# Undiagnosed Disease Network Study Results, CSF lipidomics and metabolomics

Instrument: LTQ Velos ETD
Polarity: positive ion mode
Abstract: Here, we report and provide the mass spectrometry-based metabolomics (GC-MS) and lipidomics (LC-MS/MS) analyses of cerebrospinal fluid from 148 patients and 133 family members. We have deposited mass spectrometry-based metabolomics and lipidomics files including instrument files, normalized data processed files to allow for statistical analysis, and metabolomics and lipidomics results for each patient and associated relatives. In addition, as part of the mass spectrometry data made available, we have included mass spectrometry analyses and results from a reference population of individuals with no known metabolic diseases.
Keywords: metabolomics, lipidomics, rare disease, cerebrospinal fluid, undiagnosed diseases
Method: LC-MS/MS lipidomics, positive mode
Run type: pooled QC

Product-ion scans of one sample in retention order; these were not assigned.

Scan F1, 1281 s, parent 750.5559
184.073;31.2
185.123;15.9
364.303;9.2
390.268;8.3
412.180;6.7
444.260;6.5
490.478;6.1
607.247;16.4
609.529;17.2
625.617;23.3
626.520;15.3
651.183;9.3
662.427;6.4
663.425;51.3
665.238;10.2
687.514;7.3
689.738;13.6
690.599;9.9
691.533;100.0
692.596;12.8
707.619;6.1
714.914;7.7
715.665;20.6
718.874;6.2
731.474;12.2
732.626;57.4
733.627;14.5
742.450;6.5

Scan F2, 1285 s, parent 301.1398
128.122;5.7
137.136;4.2
151.088;2.8
155.073;3.6
165.172;7.4
169.096;3.6
170.969;6.9
173.054;4.0
181.117;3.1
187.114;3.4
189.181;3.6
193.181;3.5
197.120;3.9
209.209;5.5
213.118;10.6
219.107;15.1
221.165;6.2
224.992;2.9
226.858;2.6
237.105;5.3
240.171;100.0
241.089;2.7
245.124;22.2
254.934;5.3
265.028;3.8
273.089;4.9
283.254;55.3
284.275;10.6

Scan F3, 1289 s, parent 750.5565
111.852;3.3
125.000;3.8
165.958;2.8
175.226;3.7
184.073;100.0
185.077;35.3
186.077;33.7
187.081;8.3
198.044;3.3
357.812;3.1
412.264;5.3
496.080;2.8
622.358;3.3
717.252;3.5

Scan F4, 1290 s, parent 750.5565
183.999;58.8
185.023;30.2
186.020;18.8
293.123;4.3
359.285;5.6
364.265;6.6
367.286;4.0
390.243;7.5
412.241;27.1
587.944;5.4
620.585;3.9
625.478;4.6
626.631;12.7
652.590;5.6
663.317;35.1
664.432;5.6
665.172;4.6
687.622;6.2
690.503;6.7
691.514;9.9
692.290;4.6
707.572;20.0
714.247;3.8
715.491;11.2
731.566;5.1
732.500;30.4
733.514;15.1
750.553;100.0

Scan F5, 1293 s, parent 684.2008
147.066;10.1
149.045;27.9
167.055;3.2
207.032;8.8
209.011;2.2
221.084;44.3
223.064;6.5
225.043;24.3
239.095;12.3
266.999;9.3
281.051;18.9
285.010;15.6
295.103;3.1
299.061;10.9
324.986;2.5
341.017;100.0
355.070;64.7
359.028;62.0
400.984;15.7
415.036;3.0
418.995;5.2
429.088;40.2
475.003;7.9
489.056;2.7

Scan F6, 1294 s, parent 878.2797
237.032;21.3
311.079;3.3
355.056;2.2
533.139;2.3
607.131;5.6
828.350;14.1
829.156;100.0

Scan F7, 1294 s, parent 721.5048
183.956;100.0
184.967;11.9
573.365;2.1
591.242;3.0
636.235;2.7
661.409;16.0
662.538;2.4
694.521;5.7
702.641;4.1
703.464;9.2
704.461;7.9

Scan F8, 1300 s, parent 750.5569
184.127;39.2
185.171;6.5
185.982;7.5
371.318;5.2
372.315;8.9
390.320;11.3
412.221;6.1
519.315;5.6
609.523;7.8
626.671;12.0
629.437;6.7
652.716;12.3
662.598;9.2
663.532;44.7
665.220;10.0
665.967;9.9
676.549;9.2
687.023;7.0
689.732;9.5
690.569;12.8
692.522;10.2
704.600;5.3
707.636;24.8
715.636;7.5
731.626;13.5
732.550;42.2
733.504;16.2
750.557;100.0

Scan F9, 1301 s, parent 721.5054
101.939;3.0
128.863;3.8
184.073;100.0
185.078;9.4
195.098;3.7
195.932;3.1
213.788;3.4
287.870;3.5
299.716;3.4
349.153;3.6
360.870;3.2
388.350;3.7
441.073;3.9
501.655;3.5
697.398;3.9
717.154;3.6

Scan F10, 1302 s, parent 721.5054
183.953;84.2
351.297;11.3
392.208;11.9
517.484;11.0
533.530;8.1
575.383;8.0
587.547;8.4
591.362;21.8
595.263;13.0
601.503;9.7
633.550;11.4
636.441;38.0
637.809;10.1
643.799;15.0
658.400;13.4
660.836;9.1
661.494;100.0
662.563;23.5
665.291;11.6
674.948;17.6
677.598;16.1
685.655;11.0
686.443;13.2
691.370;12.0
694.625;20.4
702.606;23.2
703.613;58.2
704.521;55.6

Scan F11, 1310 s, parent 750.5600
95.085;3.8
97.064;2.0
109.101;2.4
120.966;21.6
121.101;3.2
135.116;2.2
145.998;5.0
164.008;61.3
184.073;3.7
305.283;6.2
412.258;4.3
441.237;13.6
443.254;2.9
551.336;2.0
587.540;29.4
609.521;22.3
707.499;100.0

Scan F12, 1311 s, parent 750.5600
163.902;2.3
412.213;10.4
459.296;2.9
587.467;3.6
609.598;7.5
627.567;4.4
663.376;4.1
665.062;2.1
690.577;2.4
707.464;100.0
731.970;2.6
732.615;4.3

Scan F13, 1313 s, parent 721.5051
149.845;6.5
151.025;7.4
184.073;100.0
185.076;18.5
352.170;7.1
371.163;7.8
377.013;7.3
420.029;7.8
678.362;7.5

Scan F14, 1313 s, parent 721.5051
183.975;30.6
433.267;16.6
451.343;10.8
464.681;8.3
465.320;13.8
531.252;16.5
545.287;9.5
577.208;12.1
591.309;14.5
636.059;12.2
637.023;11.5
647.273;16.9
658.680;8.3
661.277;100.0
662.705;14.4
663.353;10.4
663.982;11.9
665.295;17.7
668.273;8.8
673.437;10.6
674.571;8.0
675.543;9.6
685.466;17.7
694.534;28.2
701.730;10.5
702.876;32.5
703.597;74.8
704.462;38.3

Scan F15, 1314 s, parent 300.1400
90.073;3.3
114.007;7.0
123.122;11.6
128.149;5.9
137.086;16.7
141.109;10.8
144.013;7.4
152.851;6.8
193.139;18.6
199.936;8.0
212.184;4.5
223.214;2.5
225.196;7.9
226.210;43.3
239.988;3.9
241.063;49.5
245.238;13.8
250.282;4.6
252.175;10.9
253.219;7.0
256.066;3.2
258.972;5.5
263.913;5.6
270.225;3.1
271.091;4.2
272.106;6.0
282.195;47.3
283.143;100.0

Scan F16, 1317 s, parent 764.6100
183.985;100.0
184.980;26.0
186.116;8.2
746.535;2.9

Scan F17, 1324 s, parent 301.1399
97.098;3.7
149.943;2.5
151.019;3.2
161.050;3.5
163.121;4.9
165.175;2.5
167.111;3.0
173.094;3.1
174.991;4.5
197.153;8.3
198.116;3.4
203.081;3.7
218.874;3.2
228.011;6.0
237.190;3.9
237.952;4.2
240.124;100.0
240.953;3.5
241.878;3.0
243.134;5.9
245.091;9.8
277.953;3.4
282.152;2.8
283.147;30.3
284.114;18.7
292.281;5.5

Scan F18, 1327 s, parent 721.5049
109.101;13.1
184.073;100.0
273.106;11.1
277.169;9.8
279.225;10.3
289.760;11.5
388.659;12.0
437.063;13.8
522.882;11.8
535.877;12.2
566.692;13.1
638.512;11.8
711.091;12.6

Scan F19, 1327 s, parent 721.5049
184.020;12.0
255.078;11.9
385.178;11.6
419.488;9.8
465.387;11.8
477.341;9.7
517.320;11.4
531.198;12.7
533.269;15.6
551.346;10.2
575.521;14.9
580.479;47.4
597.424;22.4
598.555;28.5
645.236;18.9
647.476;18.8
658.406;9.9
661.409;100.0
662.545;11.6
673.459;15.2
675.516;17.7
685.470;31.6
686.542;11.2
691.309;13.5
694.617;16.0
702.799;43.7
703.667;74.3
704.708;23.0

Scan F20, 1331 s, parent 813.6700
183.989;100.0
184.978;24.6
186.055;6.7
629.490;3.5
752.635;3.7
753.487;27.5
754.484;12.7
794.514;7.9
795.602;22.1
796.579;7.6

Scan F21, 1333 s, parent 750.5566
120.966;4.3
126.844;2.6
127.138;2.3
139.898;2.6
146.982;23.5
147.986;3.9
164.008;3.9
170.015;3.5
201.243;2.6
237.904;3.0
249.259;2.6
316.848;2.6
327.669;2.5
343.736;2.7
402.296;2.5
417.376;3.0
474.675;2.8
484.574;3.1
551.316;3.3
560.877;2.8
566.884;3.1
569.202;2.6
604.578;4.0
624.101;2.8
624.568;9.7
625.572;100.0
626.576;65.1
707.491;3.7

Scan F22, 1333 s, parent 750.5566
624.543;11.1
625.594;100.0
626.569;50.8
662.766;2.2
663.436;5.8
690.604;4.3
707.577;7.3
715.686;2.4
720.572;2.2
731.602;4.5
732.606;7.6
733.579;3.3
750.556;19.5

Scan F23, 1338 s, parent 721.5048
94.009;13.8
95.065;13.7
95.086;17.9
112.958;18.4
114.000;13.3
128.013;13.8
159.858;14.2
184.073;100.0
191.246;13.9
361.066;14.2
502.538;13.6
580.540;32.7
636.034;16.8

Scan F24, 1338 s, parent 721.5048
183.956;12.1
373.203;9.5
425.415;9.6
445.346;10.7
477.184;9.4
489.418;8.6
531.236;14.6
533.380;13.3
573.350;8.6
575.021;10.8
580.519;53.7
591.328;11.2
636.367;19.3
647.282;20.2
658.495;11.3
661.294;100.0
662.420;19.1
663.462;23.2
665.423;29.7
675.286;23.7
677.333;11.0
685.681;23.8
686.565;13.4
694.530;28.2
702.661;48.4
703.519;82.6
704.462;34.1
712.424;23.8

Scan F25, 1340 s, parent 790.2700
163.060;2.2
184.073;76.9
185.077;10.7
221.084;2.2
223.063;3.3
225.044;2.2
237.079;100.0
238.080;28.3
239.076;28.6
311.098;5.0
313.094;2.8

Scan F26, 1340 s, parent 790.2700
184.006;29.7
185.034;4.9
206.965;10.4
209.008;3.2
237.017;100.0
238.006;27.1
239.010;33.8
311.030;12.5
312.121;4.3
313.009;5.4
355.085;4.1
356.997;4.7
371.037;3.8
373.021;4.4
385.073;4.0
387.050;4.9
431.091;3.6
447.053;5.0
458.992;3.8
461.132;4.5
506.222;3.6
535.122;4.2
609.071;5.1
729.682;3.4
758.173;3.4
771.575;4.2
772.643;4.1
773.566;3.6

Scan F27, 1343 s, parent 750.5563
255.258;4.4
311.253;5.8
531.390;4.4
598.617;6.8
604.351;5.7
607.391;11.9
608.500;5.7
609.595;12.0
624.672;20.2
625.538;100.0
626.567;70.8
663.509;32.6
664.506;5.9
665.526;17.5
669.359;7.3
687.520;6.6
689.661;15.0
690.406;16.9
692.563;11.7
703.790;5.7
707.539;21.0
714.375;18.6
715.448;12.8
722.889;4.6
723.733;12.3
731.631;14.3
732.665;36.7
733.660;23.0

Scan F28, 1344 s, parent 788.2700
183.975;55.6
184.922;3.2
206.983;7.7
223.028;3.5
237.028;100.0
311.024;12.9
340.990;2.4
355.102;8.7
371.029;9.9
385.011;5.3
429.054;4.9
445.053;5.5
459.171;7.0
533.052;5.3
607.083;5.6
647.610;3.7
727.635;3.4
769.624;7.7
770.676;4.2

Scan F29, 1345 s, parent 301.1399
112.926;10.5
129.102;20.6
154.990;14.0
159.085;11.6
170.854;6.6
177.099;5.5
182.123;5.2
184.113;9.5
187.179;14.7
197.093;17.1
201.113;7.4
203.102;9.2
211.144;8.5
213.116;6.3
215.150;7.4
227.223;8.8
229.099;9.7
240.150;100.0
240.947;7.2
243.023;9.4
245.151;17.5
255.046;6.5
260.071;11.2
269.185;5.5
271.046;7.1
272.125;11.0
283.302;51.8
284.266;22.4

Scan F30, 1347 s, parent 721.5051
108.967;25.1
123.041;47.0
181.086;44.3
184.073;100.0
242.119;35.4
319.193;41.2
322.951;35.7
372.160;31.5
538.549;32.0
556.647;30.3
694.264;38.1

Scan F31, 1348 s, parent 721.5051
184.057;14.1
373.311;11.5
433.379;11.3
465.254;11.6
471.379;11.4
547.435;22.3
558.177;13.2
591.246;29.9
633.297;19.5
636.219;18.2
643.556;14.5
645.708;11.0
647.289;17.3
657.693;23.8
658.515;25.4
659.504;22.0
660.802;20.9
661.488;100.0
662.438;12.5
663.409;24.2
665.342;12.1
675.582;12.3
685.572;41.2
694.627;43.9
702.602;30.6
703.509;94.5
704.540;52.6
712.620;21.4

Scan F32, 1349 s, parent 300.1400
123.066;4.4
137.166;6.6
138.157;2.4
139.076;11.7
144.079;9.5
168.009;9.8
170.074;4.1
186.176;3.6
193.037;10.5
194.076;3.0
208.923;5.4
223.260;17.9
226.086;3.9
227.282;2.9
240.216;12.4
241.194;5.9
245.190;4.4
254.267;10.8
264.144;8.1
282.159;59.1
283.155;100.0

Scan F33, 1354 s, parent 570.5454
120.994;4.6
123.007;5.9
124.998;2.5
134.993;10.9
137.025;6.6
149.052;7.3
151.047;4.3
158.104;3.8
163.065;3.2
172.132;3.8
207.143;5.6
225.118;50.8
253.299;3.5
254.233;27.3
271.290;9.0
272.234;100.0
273.169;2.5
283.193;2.4
299.199;37.5
310.235;2.1
327.340;2.1
328.262;17.9
496.431;8.9
514.464;2.2

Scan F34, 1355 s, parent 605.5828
299.166;85.6
300.135;3.7
346.250;77.4
569.653;7.6
570.458;94.3
588.416;100.0

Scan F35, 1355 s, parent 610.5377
265.152;5.4
299.168;13.6
312.240;20.1
321.196;21.5
346.281;24.8
368.260;100.0
369.228;9.8

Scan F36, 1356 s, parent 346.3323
79.072;3.7
81.061;8.6
83.052;3.5
93.114;4.1
96.063;6.1
97.099;9.6
98.035;5.0
99.110;4.7
107.056;5.1
109.150;5.3
111.040;5.3
113.129;3.4
114.138;3.7
116.134;3.7
121.023;21.3
135.031;20.0
135.987;3.9
149.087;12.0
150.134;4.8
158.091;7.0
163.076;8.3
172.200;5.6
253.260;6.7
254.255;59.3
271.328;18.7
272.276;100.0
290.228;7.0
328.272;5.3

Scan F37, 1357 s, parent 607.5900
114.908;2.8
152.942;3.3
153.019;2.8
162.925;3.7
168.145;3.0
170.200;2.9
248.769;3.1
294.171;3.3
299.260;7.6
300.260;7.3
318.043;3.5
339.723;3.2
346.332;4.1
347.335;8.6
348.339;9.4
358.444;3.1
439.202;10.0
495.266;100.0
551.328;58.0
572.549;10.3

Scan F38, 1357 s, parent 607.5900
299.167;22.2
300.170;36.5
301.158;22.7
346.213;15.7
347.228;32.1
348.243;25.8
495.227;4.0
551.211;41.3
570.548;3.5
571.496;5.9
572.461;87.7
589.672;11.9
590.466;100.0

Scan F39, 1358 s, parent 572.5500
121.060;5.7
123.078;7.0
125.062;4.2
135.032;14.1
136.064;8.3
137.078;8.2
149.077;7.5
150.056;5.3
151.061;5.6
163.110;3.7
172.187;6.0
207.188;6.1
208.193;4.2
225.166;54.1
226.189;40.5
227.205;3.8
254.281;26.5
255.286;27.5
272.315;91.6
273.280;100.0
274.255;8.9
299.264;22.3
300.261;25.8
301.317;3.9
328.345;16.0
329.324;21.4
497.497;14.6
515.592;3.8

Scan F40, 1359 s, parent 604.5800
299.263;79.9
300.310;3.2
344.396;4.0
345.328;66.4
568.725;5.6
569.564;96.0
585.896;2.3
586.932;13.2
587.569;100.0

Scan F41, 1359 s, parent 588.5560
225.095;17.4
243.153;12.8
254.224;2.5
271.235;2.8
272.213;9.3
290.238;10.3
299.181;57.4
300.164;7.9
328.269;2.3
345.276;9.3
346.258;69.4
568.419;3.3
569.518;22.5
570.455;100.0

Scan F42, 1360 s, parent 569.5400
120.938;3.3
122.974;4.9
125.033;2.1
135.036;7.6
136.962;5.7
149.055;6.7
151.110;3.0
158.168;2.8
163.014;4.7
172.176;3.6
207.265;2.3
225.097;42.9
226.061;2.0
254.222;21.0
272.201;100.0
299.273;9.1
328.371;20.0
496.465;10.1

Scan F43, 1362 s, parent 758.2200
147.066;22.2
149.045;66.1
167.055;6.6
184.073;6.5
207.032;10.0
209.013;2.5
221.084;45.3
223.064;3.8
225.043;29.2
239.095;14.6
266.999;9.1
281.051;100.0
285.010;11.7
295.104;3.0
299.062;62.6
324.985;2.7
326.966;12.9
341.018;77.1
344.976;15.3
355.070;43.8
359.029;47.3
400.983;5.3
415.037;50.3
429.088;14.6
460.950;2.6
475.003;5.9
503.103;2.4

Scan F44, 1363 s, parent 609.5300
265.086;6.1
299.158;13.5
311.197;2.6
312.301;21.5
321.175;25.1
345.273;2.3
346.258;23.5
367.242;10.2
368.231;100.0

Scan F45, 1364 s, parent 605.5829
299.183;42.1
300.206;39.4
301.338;2.1
345.257;2.1
346.300;35.9
347.275;44.0
570.589;5.8
571.494;86.0
588.554;15.2
589.471;100.0

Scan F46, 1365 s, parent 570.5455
120.996;4.7
122.998;5.0
135.030;12.0
136.001;3.8
137.003;4.7
149.019;6.1
150.027;2.5
151.050;3.3
153.045;2.6
158.182;3.9
163.160;3.5
172.093;4.4
206.988;4.8
225.078;45.8
226.108;11.1
254.203;27.5
255.286;7.3
272.230;100.0
273.193;26.7
283.286;3.4
299.155;34.6
300.161;11.4
328.220;16.5
329.266;5.8
496.371;7.8
497.385;4.4
514.453;3.0
553.279;2.3

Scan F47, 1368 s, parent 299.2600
67.098;5.7
69.103;5.3
71.105;6.0
81.110;10.5
89.028;3.8
95.052;24.4
97.050;9.2
109.100;29.8
111.131;15.2
123.079;18.6
125.059;5.2
137.114;19.3
139.112;6.6
151.139;8.7
165.143;2.2
189.235;2.2
207.169;6.9
225.236;63.9
242.154;2.9
243.257;68.2
253.179;3.9
263.290;2.9
281.244;11.2
282.307;100.0
283.078;3.9

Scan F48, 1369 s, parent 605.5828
299.183;78.1
300.188;5.0
345.097;2.2
346.238;64.6
545.389;3.4
569.543;8.8
570.466;87.0
587.472;15.1
588.448;100.0

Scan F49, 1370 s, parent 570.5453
121.086;4.1
123.039;5.6
135.019;9.6
136.018;2.2
137.028;6.9
149.042;6.9
151.095;3.9
158.125;2.4
163.136;3.5
165.114;2.6
172.195;4.5
207.112;4.3
225.158;44.5
253.200;5.0
254.232;25.5
271.235;10.4
272.249;100.0
273.321;3.2
299.182;48.1
300.095;2.3
310.315;3.9
327.253;3.3
328.352;18.8
371.230;6.8
496.456;8.5
551.620;2.2
552.648;7.5
553.383;21.9

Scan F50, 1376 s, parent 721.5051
119.064;62.4
123.042;69.0
142.850;53.0
164.156;61.1
184.075;100.0
229.816;59.3
549.314;95.8
574.422;56.5
640.754;58.9
676.993;63.1
677.842;59.2
718.495;64.4

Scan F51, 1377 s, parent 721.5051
255.189;9.3
385.164;10.0
477.322;9.5
489.413;12.5
563.342;10.0
591.251;15.7
605.342;10.8
607.329;9.3
617.407;8.0
636.252;27.2
643.562;13.1
644.937;10.1
647.467;12.9
660.607;11.9
661.339;100.0
662.332;19.4
663.321;17.2
665.388;11.3
675.696;11.3
684.544;12.6
685.549;39.9
686.689;17.9
689.513;8.2
692.145;9.9
694.693;14.8
702.575;31.4
703.495;79.1
704.466;66.1
